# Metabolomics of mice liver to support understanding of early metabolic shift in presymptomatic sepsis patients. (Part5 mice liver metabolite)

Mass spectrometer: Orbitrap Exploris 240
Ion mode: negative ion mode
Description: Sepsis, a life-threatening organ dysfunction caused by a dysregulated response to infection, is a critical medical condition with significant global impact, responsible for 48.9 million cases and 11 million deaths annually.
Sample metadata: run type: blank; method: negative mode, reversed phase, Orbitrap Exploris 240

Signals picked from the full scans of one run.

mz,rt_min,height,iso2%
88.933,8.01,3.8e4,-
604.792,8.01,2.6e4,-
309.172,8.02,6.0e4,-
437.222,8.02,5.3e4,-
302.874,8.02,3.3e4,-
136.984,8.02,3.2e4,-
75.009,8.02,2.5e4,-
416.077,8.03,4.7e4,-
384.875,8.03,3.4e4,-
473.996,8.03,3.4e4,-
390.873,8.03,3.1e4,-
146.943,8.03,2.8e4,-
219.951,8.04,7.2e4,-
488.779,8.04,3.2e4,-
314.848,8.04,2.9e4,-
174.865,8.04,2.6e4,-
194.082,8.05,7.5e4,-
744.784,8.05,3.6e4,-
756.741,8.05,3.1e4,-
493.819,8.05,3.0e4,-
588.898,8.05,2.9e4,-
236.920,8.05,2.7e4,-
672.780,8.06,3.0e4,-
156.895,8.06,2.7e4,-
488.807,8.06,2.5e4,-
611.717,8.07,3.0e4,-
124.891,8.07,2.9e4,-
173.876,8.07,2.6e4,-
514.893,8.08,5.5e4,-
487.993,8.08,4.6e4,-
410.812,8.08,4.2e4,-
346.863,8.08,3.8e4,-
654.805,8.08,3.4e4,-
274.960,8.08,2.5e4,-
223.901,8.09,9.4e4,-
102.933,8.09,7.3e4,-
141.913,8.09,3.8e4,-
225.890,8.09,2.9e4,-
538.801,8.09,2.8e4,-
241.914,8.10,9.3e4,-
242.887,8.10,8.7e4,-
183.856,8.10,7.8e4,-
103.920,8.10,5.3e4,-
426.829,8.10,5.0e4,-
136.892,8.10,4.2e4,-
290.890,8.10,3.3e4,-
114.949,8.10,3.0e4,-
222.841,8.10,3.0e4,-
579.811,8.10,2.7e4,-
176.949,8.10,2.7e4,-
369.986,8.11,9.5e4,-
295.882,8.11,5.3e4,-
384.056,8.11,4.8e4,-
451.808,8.11,3.8e4,-
271.874,8.11,3.7e4,-
417.849,8.11,3.4e4,-
357.922,8.11,2.6e4,-
219.951,8.13,8.4e4,-
394.085,8.13,8.3e4,-
289.895,8.13,4.6e4,-
321.872,8.13,3.5e4,-
463.890,8.13,3.4e4,-
344.864,8.13,3.2e4,-
517.779,8.13,3.2e4,-
324.908,8.13,3.0e4,-
141.936,8.13,2.9e4,-
455.787,8.15,2.6e4,-
330.886,8.15,2.4e4,-
411.881,8.16,6.1e4,-
478.777,8.16,5.8e4,-
175.962,8.16,4.3e4,-
248.922,8.16,3.6e4,-
100.953,8.16,3.4e4,-
132.923,8.16,2.9e4,-
146.942,8.16,2.9e4,-
454.135,8.16,2.8e4,-
336.846,8.16,2.7e4,-
134.988,8.16,2.6e4,-
158.939,8.17,4.5e4,-
117.000,8.17,3.5e4,-
544.819,8.17,3.5e4,-
203.074,8.17,3.2e4,-
188.888,8.17,2.9e4,-
215.861,8.17,2.6e4,-
624.755,8.18,4.5e4,-
390.873,8.18,4.3e4,-
515.823,8.18,3.9e4,-
550.799,8.18,2.4e4,-
157.863,8.19,3.4e4,-
766.695,8.19,3.3e4,-
518.829,8.19,3.0e4,-
355.849,8.19,2.9e4,-
678.797,8.19,2.7e4,-
598.854,8.20,5.1e4,-
295.137,8.20,3.7e4,-
261.901,8.20,2.6e4,-
326.188,8.21,4.9e4,-
573.789,8.21,4.0e4,-
136.984,8.21,3.0e4,-
306.908,8.21,2.8e4,-
186.934,8.21,2.8e4,-
240.855,8.21,2.4e4,-
242.082,8.22,3.6e4,-
483.792,8.22,3.5e4,-
233.890,8.22,3.1e4,-
305.870,8.24,3.4e4,-
75.009,8.24,3.0e4,-
214.926,8.24,2.6e4,-
754.740,8.25,5.7e4,-
198.932,8.25,4.8e4,-
738.767,8.25,4.3e4,-
209.919,8.25,4.1e4,-
218.952,8.25,3.7e4,-
669.749,8.25,3.5e4,-
477.778,8.25,3.4e4,-
292.883,8.25,3.2e4,-
216.870,8.25,2.8e4,-
262.858,8.25,2.7e4,-
480.774,8.25,2.5e4,-
205.014,8.26,6.9e4,-
793.691,8.26,3.5e4,-
159.008,8.26,3.2e4,-
228.897,8.26,2.9e4,-
226.900,8.27,9.3e4,-
102.934,8.27,7.5e4,-
523.774,8.27,5.7e4,-
357.922,8.27,4.0e4,-
120.908,8.27,3.4e4,-
284.878,8.27,3.2e4,-
343.893,8.27,2.9e4,-
190.923,8.27,2.9e4,-
259.872,8.27,2.9e4,-
176.875,8.27,2.7e4,-
610.810,8.28,5.4e4,-
206.855,8.28,4.9e4,-
178.904,8.28,3.9e4,-
672.780,8.28,3.7e4,-
488.808,8.28,2.7e4,-
188.888,8.28,2.3e4,-
223.901,8.29,9.3e4,-
339.807,8.29,5.8e4,-
327.906,8.29,3.5e4,-
214.880,8.29,3.2e4,-
191.946,8.29,3.2e4,-
386.859,8.29,3.1e4,-
582.881,8.29,3.1e4,-
208.851,8.29,2.5e4,-
464.879,8.29,2.3e4,-
393.894,8.30,5.4e4,-
224.909,8.30,4.2e4,-
406.862,8.30,3.7e4,-
576.862,8.30,3.6e4,-
340.203,8.30,2.8e4,-
274.960,8.30,2.7e4,-
657.717,8.30,2.6e4,-
622.761,8.31,5.6e4,-
212.921,8.31,4.3e4,-
124.891,8.31,3.6e4,-
318.872,8.31,2.8e4,-
539.825,8.31,2.6e4,-
190.888,8.32,4.8e4,-
271.874,8.32,3.2e4,-
128.871,8.32,3.0e4,-
148.939,8.32,2.8e4,-
790.695,8.32,2.7e4,-
347.841,8.32,2.5e4,-
355.849,8.33,4.0e4,-
390.873,8.33,3.7e4,-
233.861,8.35,8.8e4,-
365.884,8.35,3.2e4,-
454.135,8.35,3.0e4,-
219.951,8.36,8.6e4,-
507.876,8.36,3.8e4,-
293.177,8.36,2.6e4,-
348.839,8.37,3.8e4,-
520.911,8.37,3.8e4,-
392.894,8.37,3.4e4,-
191.937,8.37,2.3e4,-
190.934,8.38,6.1e4,-
238.858,8.38,4.1e4,-
87.925,8.38,3.6e4,-
266.896,8.38,3.1e4,-
320.834,8.38,3.1e4,-
678.797,8.38,3.0e4,-
378.845,8.38,2.6e4,-
180.906,8.39,8.9e4,-
724.702,8.39,6.1e4,-
93.909,8.39,5.7e4,-
160.893,8.39,4.3e4,-
141.936,8.39,3.5e4,-
152.978,8.39,3.1e4,-
324.908,8.39,2.8e4,-
324.835,8.40,5.8e4,-
178.911,8.40,5.7e4,-
237.931,8.40,5.0e4,-
147.939,8.40,3.9e4,-
187.873,8.40,3.7e4,-
187.889,8.40,3.5e4,-
173.876,8.40,3.4e4,-
223.951,8.40,2.9e4,-
130.875,8.40,2.6e4,-
306.908,8.40,2.5e4,-
236.879,8.40,2.5e4,-
437.221,8.41,4.6e4,-
474.192,8.41,3.9e4,-
372.901,8.41,3.8e4,-
119.033,8.41,3.3e4,-
522.777,8.41,3.3e4,-
336.846,8.41,2.5e4,-
283.856,8.42,6.1e4,-
302.912,8.42,5.9e4,-
284.878,8.42,3.4e4,-
394.817,8.42,3.3e4,-
403.849,8.42,3.2e4,-
117.000,8.42,3.1e4,-
778.713,8.42,2.7e4,-
319.890,8.42,2.6e4,-
219.951,8.43,9.8e4,-
611.718,8.43,3.4e4,-
209.919,8.43,3.4e4,-
156.895,8.43,3.1e4,-
251.915,8.43,2.4e4,-
541.824,8.44,3.8e4,-
257.920,8.44,3.5e4,-
75.009,8.44,3.1e4,-
407.879,8.44,2.8e4,-
756.741,8.44,2.7e4,-
172.894,8.45,4.6e4,-
619.767,8.45,4.4e4,-
185.875,8.45,3.3e4,-
367.877,8.45,3.3e4,-
203.074,8.45,3.1e4,-
436.132,8.47,4.2e4,-
594.837,8.47,4.0e4,-
464.880,8.47,3.3e4,-
267.906,8.47,2.8e4,-
414.851,8.47,2.6e4,-
237.959,8.47,2.6e4,-
604.792,8.48,4.0e4,-
175.910,8.48,3.8e4,-
386.859,8.48,3.3e4,-
330.827,8.48,2.9e4,-
215.862,8.48,2.8e4,-
88.933,8.49,5.0e4,-
793.691,8.49,4.1e4,-
309.153,8.49,3.8e4,-
218.868,8.49,2.7e4,-
517.780,8.49,2.5e4,-
191.860,8.50,7.4e4,-
387.286,8.50,6.0e4,-
617.767,8.50,3.6e4,-
451.808,8.50,3.1e4,-
225.890,8.50,2.9e4,-
608.736,8.50,2.8e4,-
242.852,8.50,2.3e4,-
184.856,8.51,7.9e4,-
228.908,8.51,7.3e4,-
106.944,8.51,5.3e4,-
397.138,8.51,4.6e4,-
411.078,8.51,4.5e4,-
199.900,8.51,4.5e4,-
358.841,8.51,4.5e4,-
285.853,8.51,4.4e4,-
271.874,8.51,4.0e4,-
187.873,8.51,3.9e4,-
121.923,8.51,3.8e4,-
186.853,8.51,3.4e4,-
232.840,8.51,2.8e4,-
136.906,8.51,2.7e4,-
237.873,8.52,6.0e4,-
210.867,8.52,5.2e4,-
489.826,8.52,4.3e4,-
288.937,8.52,3.8e4,-
654.805,8.52,3.7e4,-
261.901,8.52,2.9e4,-
790.696,8.52,2.9e4,-
262.858,8.52,2.8e4,-
314.848,8.52,2.8e4,-
274.960,8.52,2.6e4,-
316.801,8.53,6.5e4,-
219.845,8.53,5.3e4,-
539.825,8.53,3.0e4,-
468.817,8.53,2.8e4,-
235.858,8.54,6.4e4,-
165.933,8.54,5.5e4,-
163.978,8.54,4.5e4,-
188.888,8.54,3.4e4,-
191.928,8.54,3.3e4,-
136.902,8.55,7.8e4,-
511.071,8.55,3.8e4,-
343.893,8.55,3.4e4,-
75.009,8.55,3.4e4,-
520.911,8.55,3.0e4,-
667.704,8.55,2.8e4,-
247.902,8.56,9.5e4,-
223.901,8.56,9.4e4,-
382.130,8.56,7.0e4,-
204.018,8.56,6.5e4,-
197.902,8.56,5.3e4,-
647.046,8.56,4.5e4,-
579.058,8.56,3.8e4,-
299.825,8.56,3.0e4,-
598.779,8.56,2.8e4,-
159.887,8.56,2.6e4,-
690.694,8.56,2.6e4,-
205.883,8.58,5.5e4,-
443.083,8.58,5.3e4,-
294.880,8.58,4.1e4,-
290.890,8.58,2.5e4,-
122.894,8.59,8.9e4,-
433.128,8.59,6.0e4,-
209.919,8.59,5.1e4,-
161.894,8.59,4.9e4,-
672.780,8.59,4.5e4,-
556.817,8.59,4.2e4,-
221.842,8.59,3.8e4,-
136.984,8.59,3.1e4,-
200.859,8.60,8.4e4,-
193.857,8.60,6.5e4,-
174.926,8.60,5.5e4,-
312.837,8.60,5.2e4,-
165.844,8.60,4.7e4,-
146.884,8.60,4.1e4,-
202.929,8.60,3.9e4,-
406.862,8.60,3.8e4,-
673.742,8.60,3.6e4,-
284.878,8.60,3.3e4,-
197.808,8.60,3.1e4,-
124.891,8.60,3.0e4,-
426.104,8.60,2.9e4,-
131.935,8.60,2.9e4,-
171.879,8.61,4.8e4,-
256.868,8.61,4.2e4,-
182.902,8.61,3.7e4,-
260.902,8.61,3.5e4,-
235.827,8.61,3.2e4,-
233.155,8.62,5.5e4,-
133.904,8.62,3.8e4,-
488.778,8.62,2.6e4,-
466.797,8.62,2.6e4,-
102.957,8.62,2.5e4,-
464.803,8.63,4.3e4,-
162.934,8.63,3.5e4,-
261.881,8.63,3.1e4,-
236.920,8.63,2.8e4,-
89.941,8.63,2.6e4,-
390.872,8.64,3.5e4,-
778.711,8.64,3.1e4,-
184.890,8.64,3.1e4,-
394.817,8.64,3.1e4,-
162.893,8.65,5.6e4,-
270.971,8.65,5.0e4,-
175.961,8.65,4.9e4,-
318.798,8.65,4.8e4,-
624.707,8.65,4.2e4,-
463.890,8.65,3.4e4,-
105.017,8.65,3.3e4,-
744.784,8.65,3.1e4,-
132.923,8.65,3.0e4,-
189.940,8.65,2.8e4,-
324.908,8.65,2.8e4,-
257.906,8.65,2.7e4,-
538.826,8.65,2.6e4,-
388.890,8.65,2.4e4,-
125.899,8.66,7.6e4,-
281.902,8.66,6.9e4,-
222.901,8.66,6.3e4,-
505.801,8.66,3.8e4,-
147.942,8.66,3.7e4,-
155.897,8.66,3.6e4,-
266.896,8.66,3.5e4,-
454.135,8.66,3.4e4,-
327.907,8.66,3.0e4,-
173.876,8.66,2.8e4,-
517.779,8.66,2.7e4,-
437.814,8.66,2.7e4,-
216.864,8.68,8.8e4,-
269.877,8.68,6.4e4,-
328.891,8.68,3.2e4,-
238.858,8.69,3.6e4,-
214.880,8.69,3.2e4,-
233.890,8.69,3.1e4,-
159.008,8.69,3.1e4,-
448.132,8.70,9.3e4,-
219.949,8.70,6.3e4,-
660.824,8.70,4.7e4,-
541.824,8.70,4.3e4,-
157.863,8.70,3.5e4,-
187.873,8.70,3.4e4,-
738.767,8.70,3.4e4,-
204.974,8.70,3.4e4,-
251.938,8.70,3.3e4,-
582.881,8.70,3.3e4,-
690.751,8.70,3.2e4,-
608.735,8.70,2.5e4,-
624.755,8.71,4.0e4,-
403.849,8.71,3.4e4,-
669.749,8.71,3.3e4,-
372.900,8.71,3.0e4,-
166.994,8.71,2.9e4,-
